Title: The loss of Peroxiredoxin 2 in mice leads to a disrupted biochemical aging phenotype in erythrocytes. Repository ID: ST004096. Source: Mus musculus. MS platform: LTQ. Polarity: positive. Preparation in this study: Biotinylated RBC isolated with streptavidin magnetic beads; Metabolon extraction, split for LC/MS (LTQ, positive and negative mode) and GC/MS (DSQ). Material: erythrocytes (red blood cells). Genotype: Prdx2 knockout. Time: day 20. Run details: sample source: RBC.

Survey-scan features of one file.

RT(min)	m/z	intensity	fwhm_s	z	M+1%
5.65	443.4	2.8e4	3	-	-
5.65	853.6	2.7e4	8	-	-
5.65	501.4	2.6e4	4	-	-
5.65	807.8	2.1e4	3	-	-
5.65	804.5	1.9e4	9	-	-
5.65	709.4	1.6e4	5	-	-
5.65	716.1	1.5e4	3	-	-
5.65	610.4	1.3e4	3	-	-
5.65	609.4	1.0e4	2	-	-
5.66	410.2	3.8e4	11	-	-
5.66	429.4	2.7e4	4	-	-
5.66	350.2	2.3e4	2	-	-
5.66	806.5	2.0e4	4	-	-
5.66	159.2	1.7e4	8	-	-
5.66	192.1	1.4e4	6	-	-
5.66	527.5	1.4e4	2	-	-
5.66	424.2	1.3e4	4	-	-
5.66	253.3	9.4e3	12	-	-
5.66	235.3	8.6e3	9	-	-
5.67	441.3	5.3e4	6	-	-
5.67	306.3	3.5e4	2	-	-
5.67	737.2	2.8e4	4	1	75
5.67	468.2	2.1e4	5	-	-
5.67	349.3	2.1e4	2	-	-
5.67	186.2	2.0e4	2	-	-
5.67	434.1	1.9e4	8	-	-
5.67	647.5	1.8e4	4	-	-
5.67	872.5	1.7e4	4	-	-
5.67	750.2	1.4e4	5	-	-
5.67	880.2	1.1e4	3	-	-
5.67	561.6	1.0e4	8	-	-
5.67	236.2	9.7e3	4	-	-
5.67	281.2	8.8e3	2	-	-
5.67	294.2	8.6e3	9	-	-
5.67	656.3	8.6e3	3	-	-
5.67	492.2	5.0e4	2	-	-
5.67	524.3	4.3e4	2	-	-
5.67	431.4	3.8e4	4	-	-
5.67	224.2	2.8e4	5	-	-
5.67	888.0	2.7e4	3	-	-
